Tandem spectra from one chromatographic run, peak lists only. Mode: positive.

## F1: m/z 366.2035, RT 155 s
{"ms2": {"110.1046": 43,"120.0758": 32,"134.9664": 30,"136.0785": 38,"147.0792": 17,"159.8936": 10,"173.1276": 48,"197.1079": 21,"201.1222": 100,"214.1603": 31,"259.1131": 24,"270.1237": 29,"283.1223": 29,"299.1567": 31,"301.1567": 42,"307.1268": 34,"307.9295": 26,"323.1664": 45,"329.1259": 32,"340.8956": 25,"341.2191": 26,"351.1320": 26,"359.0568": 38,"359.7284": 9,"359.8001": 9,"359.8379": 38,"360.2457": 7,"364.2148": 41}}

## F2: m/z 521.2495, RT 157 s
{"ms2": {"159.0816": 67,"205.0864": 70,"216.9478": 64,"260.1263": 44,"271.0796": 79,"275.1087": 43,"299.1531": 73,"309.1144": 66,"311.2035": 79,"313.0073": 47,"391.2065": 66,"408.2325": 79,"419.7126": 59,"442.4845": 77,"446.7736": 66,"453.9667": 61,"459.3981": 50,"463.1426": 50,"470.2370": 54,"473.2067": 100,"479.2265": 53,"480.4647": 49,"498.4868": 87,"501.4864": 63,"503.3288": 66,"504.2580": 69,"507.4990": 50,"511.5289": 41}}

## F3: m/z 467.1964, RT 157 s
{"ms2": {"89.0194": 55,"120.0997": 16,"182.0844": 45,"213.1565": 53,"215.1341": 69,"220.1727": 50,"226.0111": 71,"230.1229": 42,"248.0900": 50,"255.0569": 56,"270.2054": 26,"270.2512": 13,"272.9967": 15,"279.0545": 53,"289.1721": 50,"294.3599": 31,"328.2488": 100,"330.1266": 37,"353.0589": 26,"358.1219": 58,"360.1057": 23,"374.7319": 65,"425.4611": 32,"436.8589": 35,"447.2617": 58,"450.1792": 74,"464.7717": 77,"465.1923": 95}}

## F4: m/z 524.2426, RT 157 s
{"ms2": {"120.0779": 22,"181.0546": 28,"182.0468": 28,"267.1550": 25,"272.8948": 31,"305.2563": 16,"310.1546": 38,"320.9196": 26,"324.1223": 26,"351.1654": 24,"357.1620": 26,"362.2580": 31,"383.2093": 19,"388.1890": 24,"433.1851": 37,"439.7131": 26,"480.4865": 19,"480.9316": 19,"489.4735": 23,"489.4856": 27,"495.9616": 21,"497.1413": 17,"498.4824": 30,"498.6513": 37,"506.2623": 31,"521.2538": 100,"521.7300": 23,"522.2655": 40}}

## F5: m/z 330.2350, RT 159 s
{"ms2": {"125.1088": 21,"128.0332": 17,"128.1120": 17,"132.1007": 24,"161.0988": 22,"165.8677": 17,"171.1508": 45,"173.1288": 37,"185.1618": 30,"186.0919": 17,"199.1439": 100,"200.1444": 49,"201.1251": 66,"213.0607": 26,"213.1624": 43,"219.1363": 18,"220.1374": 23,"230.1442": 18,"246.1191": 21,"250.0741": 18,"267.2072": 19,"269.1342": 18,"271.1093": 18,"273.0988": 22,"299.1498": 17,"312.1630": 18,"327.1501": 24,"330.2316": 33}}

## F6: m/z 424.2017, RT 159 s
{"ms2": {"107.0456": 66,"116.0792": 59,"142.0753": 47,"169.1313": 72,"176.7845": 53,"181.9744": 52,"186.1028": 55,"202.1018": 72,"247.1130": 59,"278.1643": 77,"279.1278": 55,"287.1957": 50,"293.1189": 48,"295.0400": 48,"295.1631": 44,"324.1690": 45,"335.1324": 100,"335.1725": 56,"346.1375": 47,"363.1187": 47,"365.1315": 86,"369.1128": 67,"405.1863": 77,"417.2212": 67,"419.2075": 55,"421.1739": 58,"421.2352": 61,"422.1548": 98}}

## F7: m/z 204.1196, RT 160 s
{"ms2": {"113.9702": 47,"133.1091": 46,"158.1173": 100,"202.0481": 41}}

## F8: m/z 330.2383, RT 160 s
{"ms2": {"107.0539": 35,"137.0624": 26,"162.8822": 31,"167.1081": 33,"171.1524": 35,"171.1729": 29,"188.1038": 35,"189.0713": 37,"199.1456": 100,"201.1275": 44,"203.0962": 44,"213.0752": 32,"218.0840": 42,"219.1286": 27,"231.1659": 39,"233.1205": 41,"237.0952": 28,"246.7815": 25,"269.1367": 36,"278.1145": 30,"284.1312": 41,"287.2025": 41,"289.2061": 26,"291.1997": 26,"308.9992": 26,"310.0987": 37,"313.1308": 24,"322.1904": 33}}

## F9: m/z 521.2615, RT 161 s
{"ms2": {"137.0577": 19,"164.0859": 21,"195.0956": 20,"198.9340": 22,"203.0536": 16,"235.0647": 23,"237.0244": 21,"257.1401": 21,"260.1650": 22,"269.0845": 20,"307.1128": 22,"319.3565": 19,"331.1220": 23,"341.1309": 26,"364.8654": 16,"389.0878": 23,"390.1131": 17,"415.2356": 23,"424.1487": 18,"428.2081": 30,"434.8024": 32,"460.2391": 17,"481.7834": 24,"502.2313": 19,"507.4948": 23,"519.1529": 22,"519.2330": 23,"521.2554": 100}}

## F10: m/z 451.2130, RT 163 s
{"ms2": {"115.0500": 41,"122.0467": 18,"131.0778": 37,"134.0315": 18,"149.0894": 19,"176.0997": 29,"208.0923": 38,"238.2274": 34,"275.1122": 31,"285.2831": 27,"298.3345": 18,"299.1498": 33,"333.1242": 34,"341.2338": 25,"346.1523": 25,"367.1652": 24,"369.1242": 30,"390.1485": 28,"391.1870": 34,"402.1272": 29,"413.2830": 41,"415.0855": 40,"432.2041": 25,"438.8457": 47,"447.2241": 41,"448.2095": 38,"449.2467": 28,"451.2130": 100}}

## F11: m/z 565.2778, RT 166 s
{"ms2": {"120.9804": 17,"128.1051": 17,"132.0983": 18,"167.0385": 21,"173.0544": 16,"219.0637": 16,"220.0812": 15,"226.8227": 12,"229.1548": 15,"248.0868": 15,"255.1110": 17,"267.8582": 15,"278.2173": 17,"283.0652": 17,"290.0256": 18,"305.1381": 15,"307.1893": 12,"325.1155": 13,"326.1607": 19,"348.1545": 17,"348.9906": 13,"394.0578": 19,"412.1991": 14,"486.3372": 16,"506.7684": 12,"513.3085": 13,"562.6396": 16,"565.2783": 100}}

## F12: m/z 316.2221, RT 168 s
{"ms2": {"115.0521": 60,"120.0801": 52,"127.0037": 60,"132.0800": 64,"132.0960": 42,"133.0103": 68,"144.0773": 55,"146.0598": 61,"157.1336": 57,"159.0889": 47,"185.1292": 53,"188.0982": 55,"188.9262": 52,"197.0519": 61,"206.9261": 43,"213.0461": 45,"224.9412": 45,"243.1677": 68,"246.1876": 64,"247.9583": 40,"257.1495": 55,"267.9743": 100,"268.9570": 43,"272.1620": 55,"280.1460": 42,"301.1565": 49,"308.0935": 58,"314.1633": 45}}

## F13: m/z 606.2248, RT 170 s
{"ms2": {"169.1287": 27,"203.0621": 26,"261.1289": 28,"267.1161": 32,"291.1691": 26,"316.1987": 36,"337.9035": 25,"365.1352": 26,"368.1497": 30,"389.0929": 23,"476.2511": 25,"491.2921": 25,"492.5679": 25,"521.1984": 32,"537.6475": 55,"553.5933": 27,"555.0037": 28,"570.2425": 32,"572.3309": 40,"588.9772": 32,"597.7712": 30,"599.2131": 31,"603.2132": 63,"603.2539": 33,"603.8309": 33,"604.2305": 27,"604.3396": 26,"606.2245": 100}}

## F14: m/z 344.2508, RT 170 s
{"ms2": {"158.0616": 40,"178.1128": 38,"181.0480": 77,"184.8992": 34,"185.1649": 33,"186.1680": 27,"188.0847": 32,"200.1458": 29,"211.1447": 28,"213.1635": 77,"214.1654": 38,"215.1452": 100,"215.1664": 44,"221.1396": 43,"227.1838": 29,"228.0535": 28,"233.1553": 37,"235.0708": 27,"243.1307": 36,"245.1770": 55,"288.1511": 31,"291.1081": 28,"301.1429": 38,"301.2292": 32,"312.1103": 48,"318.9796": 31,"342.2088": 29,"342.2458": 30}}

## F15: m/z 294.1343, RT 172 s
{"ms2": {"86.9992": 77,"99.0542": 74,"127.1092": 75,"129.0938": 93,"143.1020": 84,"168.9373": 100,"171.0522": 33,"183.1039": 61,"194.9761": 63,"195.0678": 49,"195.1012": 42,"203.0707": 79,"229.1429": 95,"233.0641": 49,"237.2179": 68,"254.9078": 70,"294.1314": 82}}

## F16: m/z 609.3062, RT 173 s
{"ms2": {"146.0647": 10,"201.1268": 10,"221.0420": 8,"240.1544": 7,"268.1809": 7,"305.1001": 9,"324.9687": 8,"333.8694": 8,"354.3281": 10,"381.8587": 12,"409.6858": 9,"410.1774": 9,"436.7011": 14,"441.2255": 7,"455.1849": 7,"494.4428": 8,"497.2659": 8,"503.1283": 10,"540.2491": 7,"550.1102": 8,"552.2877": 9,"556.2519": 9,"603.9730": 10,"605.9457": 11,"606.3132": 10,"606.9702": 9,"607.3036": 13,"609.3054": 100}}

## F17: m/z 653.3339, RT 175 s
{"ms2": {"117.1324": 19,"120.0802": 23,"226.0892": 14,"300.1560": 16,"320.1610": 19,"323.1415": 17,"344.0450": 18,"381.1825": 14,"410.1696": 14,"417.2092": 20,"479.2488": 13,"479.7282": 18,"495.1735": 16,"500.0973": 17,"564.5491": 15,"571.9124": 23,"576.2520": 20,"577.6527": 21,"580.8381": 16,"608.3147": 20,"619.2859": 16,"629.0468": 18,"636.3660": 14,"636.7375": 27,"645.2939": 20,"646.8014": 18,"649.3956": 19,"653.3388": 100}}

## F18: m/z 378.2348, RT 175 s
{"ms2": {"138.0990": 53,"145.0946": 42,"173.0520": 62,"177.0308": 62,"179.0651": 47,"186.1707": 39,"199.8166": 46,"213.1681": 39,"215.1402": 65,"217.1381": 68,"219.1582": 85,"227.1798": 100,"228.1799": 41,"238.1170": 42,"245.1285": 41,"246.1504": 40,"263.1371": 63,"266.1381": 41,"272.1394": 55,"313.6700": 42,"317.2971": 40,"327.7049": 59,"360.1590": 41,"367.3333": 44,"367.7033": 55,"375.8311": 52,"376.2245": 64,"376.7037": 53}}

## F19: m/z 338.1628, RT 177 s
{"ms2": {"104.0461": 21,"121.0791": 24,"131.9224": 26,"143.1140": 24,"155.0832": 31,"169.1418": 32,"171.1096": 21,"197.0271": 27,"221.1132": 34,"233.1160": 24,"239.8062": 33,"241.0808": 28,"265.3109": 29,"294.1712": 25,"301.1535": 29,"303.8120": 26,"305.0865": 22,"308.6672": 27,"314.0792": 21,"314.8521": 33,"316.1106": 28,"338.1646": 100}}

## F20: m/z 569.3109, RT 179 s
{"ms2": {"112.0871": 6,"267.1586": 6,"313.1063": 6,"321.0591": 6,"331.1367": 8,"355.1492": 7,"374.8788": 6,"423.6981": 6,"466.2022": 6,"484.5092": 6,"496.2016": 7,"505.2290": 6,"529.7304": 6,"529.9962": 5,"531.2019": 6,"534.5834": 6,"539.1859": 6,"554.4277": 6,"557.3088": 6,"557.4968": 6,"559.7548": 5,"563.4999": 8,"565.2304": 6,"566.5940": 6,"566.8735": 7,"567.2797": 13,"567.3125": 8,"569.3162": 100}}

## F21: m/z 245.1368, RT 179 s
{"ms2": {"125.0955": 55,"129.0939": 54,"143.1021": 13,"153.0919": 28,"193.0771": 17,"199.2487": 48,"205.0696": 34,"207.1297": 27,"223.0678": 26,"227.1213": 30,"228.1288": 34,"229.1520": 28,"231.1963": 24,"245.1406": 100}}

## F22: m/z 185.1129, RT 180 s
{"ms2": {"97.9658": 24,"113.9639": 23,"125.9875": 20,"126.0925": 18,"141.9567": 100,"143.9924": 17,"145.1008": 29,"147.0575": 15,"183.1014": 23,"185.1161": 83}}

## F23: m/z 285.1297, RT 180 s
{"ms2": {"84.0780": 13,"135.1121": 12,"140.0895": 16,"195.1012": 7,"195.7662": 17,"199.8784": 14,"207.2213": 13,"218.0605": 8,"237.2148": 12,"242.0705": 10,"243.2331": 14,"244.1373": 15,"245.0493": 9,"265.1385": 11,"266.1640": 13,"273.1515": 14,"276.1035": 11,"278.1444": 15,"283.1525": 13,"283.2530": 18,"285.1309": 100}}

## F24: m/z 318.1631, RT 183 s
{"ms2": {"100.8731": 13,"113.0584": 11,"117.0548": 8,"129.0803": 9,"144.0894": 9,"151.0082": 8,"194.8039": 6,"219.1375": 7,"224.7713": 6,"227.1138": 8,"233.1249": 8,"270.2023": 8,"277.1032": 8,"296.1420": 8,"300.2146": 5,"301.1533": 6,"305.1558": 7,"307.3222": 6,"316.2166": 6,"316.2874": 5,"318.1644": 100}}

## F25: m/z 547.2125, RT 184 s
{"ms2": {"115.9546": 36,"137.0951": 35,"167.0618": 32,"227.0478": 35,"246.1941": 39,"342.7982": 46,"344.1335": 39,"345.2014": 35,"414.2143": 35,"417.7174": 37,"433.1979": 36,"437.0840": 34,"475.8910": 36,"495.2265": 39,"515.2091": 38,"525.5015": 35,"527.0128": 53,"531.9635": 50,"536.0062": 41,"539.7081": 36,"541.5221": 40,"542.2588": 34,"543.2139": 40,"544.1746": 40,"544.2582": 40,"544.7087": 34,"545.2660": 32,"547.2077": 100}}

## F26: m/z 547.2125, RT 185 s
{"ms2": {"103.0536": 35,"155.0707": 36,"201.0112": 40,"285.1286": 38,"298.2075": 35,"313.1978": 35,"360.1716": 38,"395.2088": 51,"407.1037": 38,"414.6884": 39,"415.3980": 40,"444.7192": 38,"454.9388": 40,"491.8397": 44,"494.2216": 47,"500.4846": 54,"501.6607": 45,"510.0225": 35,"516.9907": 40,"527.4744": 41,"531.3348": 36,"533.9623": 35,"538.7791": 36,"540.5777": 51,"544.2169": 36,"544.8434": 43,"545.2701": 39,"547.2120": 100}}

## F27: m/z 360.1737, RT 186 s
{"ms2": {"114.0510": 4,"133.1138": 3,"137.0578": 3,"179.1370": 4,"197.0521": 4,"199.0605": 5,"199.1785": 7,"200.1794": 3,"207.0294": 4,"211.1419": 3,"227.1700": 16,"228.1769": 6,"229.2273": 4,"240.1205": 4,"245.1826": 3,"261.1130": 4,"287.1588": 4,"301.2017": 4,"318.8518": 4,"358.1732": 4,"360.1761": 100}}

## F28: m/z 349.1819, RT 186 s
{"ms2": {"133.0885": 58,"144.0775": 64,"157.0798": 58,"159.0880": 58,"207.1497": 68,"213.0957": 65,"241.7858": 91,"266.1089": 64,"284.1280": 58,"292.6826": 58,"293.1785": 99,"315.1946": 87,"316.1782": 81,"335.1445": 87,"345.1755": 81,"347.1687": 100,"347.2049": 88,"347.6797": 65}}

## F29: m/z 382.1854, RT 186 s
{"ms2": {"110.0712": 16,"120.0824": 13,"121.0440": 12,"135.0798": 13,"141.0712": 13,"147.0793": 11,"202.0821": 14,"214.1575": 12,"215.1343": 11,"230.1171": 14,"230.1685": 13,"248.1445": 13,"256.1741": 12,"283.1626": 11,"311.1898": 11,"319.1006": 12,"320.1610": 12,"344.1705": 12,"354.6955": 12,"368.9180": 14,"370.7092": 13,"371.6564": 16,"372.7007": 15,"376.9162": 13,"379.2071": 17,"379.6762": 14,"380.6811": 14,"382.1869": 100}}

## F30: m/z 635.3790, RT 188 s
{"ms2": {"153.0597": 48,"158.1091": 64,"215.9903": 52,"263.1332": 53,"321.1316": 51,"330.0724": 49,"337.6584": 65,"339.2072": 48,"394.1646": 52,"397.2408": 58,"400.2614": 62,"409.8629": 83,"503.2575": 49,"543.2548": 57,"547.7085": 71,"556.4111": 56,"560.7717": 69,"564.6100": 68,"593.0173": 83,"611.4992": 74,"625.5368": 66,"629.0311": 70,"632.0248": 77,"632.9507": 61,"633.2512": 80,"633.3504": 51,"633.5969": 60,"633.8357": 100}}

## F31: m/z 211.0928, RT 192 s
{"ms2": {"100.9930": 10,"105.0310": 8,"107.0909": 10,"113.0626": 10,"119.0486": 7,"121.0658": 10,"123.0801": 11,"136.0716": 10,"143.9986": 9,"153.0893": 8,"157.9866": 8,"166.0549": 11,"167.0669": 11,"168.1672": 10,"168.9554": 9,"177.0545": 14,"187.9318": 6,"189.0626": 14,"191.1432": 8,"191.1762": 9,"192.1489": 7,"193.0494": 11,"194.0487": 7,"195.1512": 9,"204.0845": 10,"204.8159": 6,"209.0792": 8,"211.0940": 100}}

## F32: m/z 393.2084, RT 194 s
{"ms2": {"120.0890": 60,"178.1182": 64,"188.0957": 66,"199.1736": 56,"208.1018": 67,"230.1160": 100,"230.2289": 55,"236.1310": 74,"241.1270": 61,"252.1299": 62,"263.0818": 56,"298.6717": 60,"329.1910": 60,"343.2148": 64,"346.1932": 57,"356.1588": 57,"356.4331": 66,"369.9815": 99,"370.8472": 59,"371.1922": 54,"377.1751": 64,"379.1916": 56,"385.1954": 62,"390.9039": 67,"391.1901": 60}}

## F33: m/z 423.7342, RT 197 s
{"ms2": {"132.0824": 71,"136.0739": 64,"171.1173": 65,"193.1379": 81,"194.1156": 64,"205.2577": 67,"229.1218": 70,"265.1227": 75,"276.1531": 71,"296.7965": 78,"353.1527": 74,"357.2051": 65,"360.1061": 84,"364.1701": 97,"386.2038": 93,"409.1825": 75,"413.1982": 80,"415.7307": 94,"417.2010": 81,"417.6808": 100,"418.1854": 64,"418.8653": 70,"419.1913": 81}}

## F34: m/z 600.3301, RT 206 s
{"ms2": {"147.0817": 22,"167.0953": 22,"211.1246": 20,"265.1293": 29,"274.1328": 26,"301.0705": 20,"323.8253": 21,"335.0051": 19,"345.0757": 29,"349.1881": 33,"353.1902": 23,"360.2157": 24,"393.2054": 31,"394.1492": 21,"415.2115": 21,"459.2878": 25,"507.5534": 21,"516.1810": 22,"520.2632": 20,"526.2821": 20,"529.2495": 20,"530.3032": 19,"565.2682": 23,"578.3370": 29,"596.3085": 21,"597.8502": 25,"598.6632": 25,"600.3331": 100}}

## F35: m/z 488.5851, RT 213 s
{"ms2": {"109.0358": 12,"110.0732": 11,"159.8130": 13,"180.0811": 11,"185.1645": 12,"199.0631": 11,"249.0692": 11,"252.2644": 12,"277.1031": 12,"284.1949": 12,"287.1519": 15,"449.7488": 14,"458.1961": 15,"459.9037": 13,"460.0000": 13,"464.5617": 13,"466.9155": 11,"474.2380": 11,"481.9188": 12,"482.2834": 13,"484.4870": 14,"486.0390": 16,"486.3067": 11,"486.5090": 15,"486.6623": 17,"486.7180": 12,"486.9123": 11,"488.5873": 100}}

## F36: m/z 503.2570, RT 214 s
{"ms2": {"77.8943": 30,"211.1217": 23,"228.1348": 22,"248.0338": 22,"256.1266": 27,"323.1666": 22,"326.1574": 22,"386.2312": 25,"387.2266": 40,"424.1939": 28,"432.2085": 28,"437.2378": 25,"445.2398": 26,"451.5024": 25,"472.7527": 27,"475.9388": 29,"478.2733": 26,"491.2528": 30,"494.9830": 30,"495.1158": 25,"495.7582": 22,"500.2753": 28,"500.6092": 26,"500.7250": 27,"501.0324": 40,"501.2641": 52,"503.2644": 100}}

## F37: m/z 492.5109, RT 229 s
{"ms2": {"132.9944": 80,"152.9490": 88,"195.0984": 78,"211.1216": 85,"211.9524": 76,"231.0630": 76,"270.1042": 88,"307.1547": 97,"413.2791": 78,"428.9004": 81,"465.2570": 100,"477.4509": 86,"484.7324": 97}}

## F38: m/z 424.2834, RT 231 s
{"ms2": {"107.0435": 52,"110.0711": 72,"117.0203": 35,"135.0843": 72,"141.1610": 68,"144.9627": 57,"237.1013": 53,"251.1245": 78,"267.1682": 75,"274.1952": 32,"280.1262": 48,"291.0808": 68,"295.2007": 62,"308.1321": 55,"313.2047": 47,"322.7622": 82,"323.2308": 53,"331.2161": 28,"338.9474": 88,"352.0202": 48,"354.9239": 55,"360.2268": 23,"362.9631": 43,"363.1338": 57,"381.1511": 47,"410.9637": 93,"418.7389": 100,"421.2515": 60}}

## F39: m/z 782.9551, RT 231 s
{"ms2": {"110.0836": 41,"115.0735": 54,"129.1051": 66,"156.9476": 50,"183.0661": 39,"212.1031": 48,"249.0943": 64,"311.1335": 56,"331.1618": 53,"332.1550": 44,"350.1853": 52,"412.6641": 45,"498.1538": 40,"508.2528": 37,"564.3171": 38,"596.4685": 57,"596.7553": 41,"630.0151": 49,"705.9033": 50,"721.1934": 47,"774.4695": 44,"779.4125": 53,"779.6399": 45,"780.0655": 49,"780.3907": 100,"780.4297": 39,"780.7125": 41,"780.9246": 45}}

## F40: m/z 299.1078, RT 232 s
{"ms2": {"115.0308": 11,"126.0411": 11,"129.8253": 15,"154.0266": 9,"196.1232": 10,"204.2409": 12,"211.0204": 13,"211.0493": 10,"233.0975": 10,"236.9114": 16,"237.2056": 12,"238.1814": 11,"239.2385": 14,"241.2073": 14,"255.2224": 12,"256.1995": 12,"257.2409": 18,"261.1869": 9,"262.8364": 13,"265.1713": 10,"278.0316": 12,"279.0214": 11,"279.1378": 10,"284.1648": 9,"286.2521": 11,"297.1395": 15,"297.2452": 32,"299.1118": 100}}

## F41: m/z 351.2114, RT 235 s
{"ms2": {"132.8913": 53,"145.0876": 33,"161.7945": 44,"168.0745": 46,"178.8043": 37,"187.1689": 36,"190.0636": 42,"240.2133": 41,"263.2564": 41,"282.1456": 45,"283.1461": 31,"284.3329": 57,"285.1658": 33,"299.1984": 28,"300.2287": 36,"304.1730": 47,"305.1179": 39,"305.2083": 60,"306.8238": 26,"312.9622": 44,"324.9296": 29,"331.2203": 32,"349.1585": 66,"349.1992": 100}}

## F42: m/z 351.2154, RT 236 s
{"ms2": {"91.0174": 43,"111.8659": 24,"133.0013": 27,"142.0611": 27,"157.9492": 27,"161.0990": 33,"176.9064": 21,"267.1749": 12,"274.3371": 4,"280.2227": 27,"285.1791": 17,"296.0531": 7,"300.1595": 13,"307.1863": 37,"312.2090": 26,"321.8371": 22,"326.3085": 20,"327.1576": 14,"333.1644": 22,"333.2153": 27,"335.2165": 13,"349.1473": 21,"349.2001": 57,"349.2440": 20,"351.2112": 100}}

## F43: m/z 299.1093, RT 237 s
{"ms2": {"79.8795": 6,"139.1160": 3,"145.8340": 4,"147.1637": 5,"153.1263": 5,"199.1307": 4,"206.9492": 4,"210.2377": 5,"211.0620": 5,"213.0085": 4,"217.1181": 5,"232.0686": 3,"238.1108": 3,"241.0621": 4,"252.1002": 5,"257.2463": 19,"261.2224": 4,"270.9914": 4,"271.0886": 5,"273.1417": 4,"276.1995": 6,"281.1700": 4,"283.1860": 4,"297.1592": 5,"297.2174": 5,"297.2413": 6,"297.2734": 4,"299.1108": 100}}

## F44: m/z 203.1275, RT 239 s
{"ms2": {"84.9692": 45,"113.9703": 41,"126.0859": 20,"139.0745": 45,"139.1113": 33,"157.1252": 43,"185.1157": 32,"203.1314": 100}}

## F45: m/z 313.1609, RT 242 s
{"ms2": {"116.0728": 37,"121.0659": 35,"146.0888": 39,"155.9941": 30,"163.1440": 27,"169.9762": 37,"186.9264": 34,"190.1237": 50,"191.9584": 63,"197.0716": 11,"200.9463": 24,"204.0561": 34,"220.9326": 27,"225.1146": 30,"229.0766": 55,"244.9403": 36,"249.1164": 37,"255.1557": 49,"267.9724": 22,"271.2732": 36,"274.1854": 17,"276.1928": 32,"277.1794": 34,"283.1056": 39,"311.1441": 34,"311.1757": 35,"311.2495": 40,"313.1601": 100}}

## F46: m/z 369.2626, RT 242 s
{"ms2": {"115.9549": 39,"156.1010": 25,"158.0417": 8,"182.0846": 24,"220.2143": 25,"252.8085": 42,"253.1535": 35,"266.0698": 30,"308.2300": 21,"311.7588": 20,"329.1368": 34,"340.1318": 24,"367.2086": 100,"367.2759": 35,"369.2619": 41}}

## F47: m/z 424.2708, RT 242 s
{"ms2": {"90.0969": 77,"110.0691": 84,"113.0584": 89,"154.1995": 55,"156.0786": 80,"173.0782": 100,"189.1069": 84,"209.0097": 80,"211.1535": 50,"218.9078": 25,"313.1414": 75,"320.1894": 45,"331.1873": 80,"361.2854": 41,"393.2368": 52,"404.1854": 29,"404.2855": 52,"406.2207": 48,"421.2542": 68,"422.1467": 61,"422.2544": 89}}

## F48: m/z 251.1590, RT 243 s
{"ms2": {"108.9921": 7,"115.0863": 3,"205.0694": 10,"216.0899": 10,"216.2421": 3,"217.1972": 11,"221.9217": 11,"227.0987": 9,"228.7965": 1,"231.2143": 10,"233.1309": 4,"233.1553": 9,"249.1131": 12,"249.1460": 9,"251.1610": 100}}

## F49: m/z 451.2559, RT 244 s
{"ms2": {"97.0597": 58,"155.9220": 89,"158.0591": 100,"170.0592": 77,"173.1174": 60,"216.1074": 94,"235.2020": 30,"257.1752": 68,"275.1386": 100,"283.3467": 49,"288.1240": 19,"293.2168": 74,"294.2167": 60,"327.2149": 55,"337.9164": 58,"339.9188": 68,"361.1643": 66,"365.1543": 62,"385.0819": 77,"430.3442": 70,"430.9389": 75,"449.0569": 74,"449.1834": 53,"449.2620": 62}}

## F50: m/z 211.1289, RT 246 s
{"ms2": {"95.0156": 15,"116.9321": 25,"161.1848": 15,"162.1160": 22,"168.0563": 22,"186.9645": 17,"196.0197": 20,"204.2608": 15,"209.0733": 22,"209.1170": 16,"211.1303": 100}}

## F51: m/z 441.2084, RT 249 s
{"ms2": {"94.0770": 14,"99.1038": 15,"165.0945": 14,"181.0467": 11,"198.1852": 12,"219.1464": 16,"227.0928": 14,"233.0854": 8,"241.1177": 12,"251.0867": 9,"276.1101": 11,"279.1536": 7,"279.2609": 5,"289.1656": 14,"308.1357": 5,"329.2631": 14,"341.1272": 12,"364.0979": 8,"399.6705": 2,"401.1182": 17,"421.2353": 8,"438.2789": 10,"438.3081": 13,"438.4581": 7,"439.2425": 15,"439.3045": 17,"441.2078": 100}}

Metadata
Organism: Homo sapiens
Mass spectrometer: maXis
Study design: Skin swab samples were collected from 17 facial spots of one volunteer every day for 10 days to map the skin surface chemistry over time. Beauty products used by the subject were also analysed to relate skin molecules to product exposure.
Preparation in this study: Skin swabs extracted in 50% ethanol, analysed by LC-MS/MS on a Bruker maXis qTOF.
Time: day 9
Material: facial skin swab
Dataset: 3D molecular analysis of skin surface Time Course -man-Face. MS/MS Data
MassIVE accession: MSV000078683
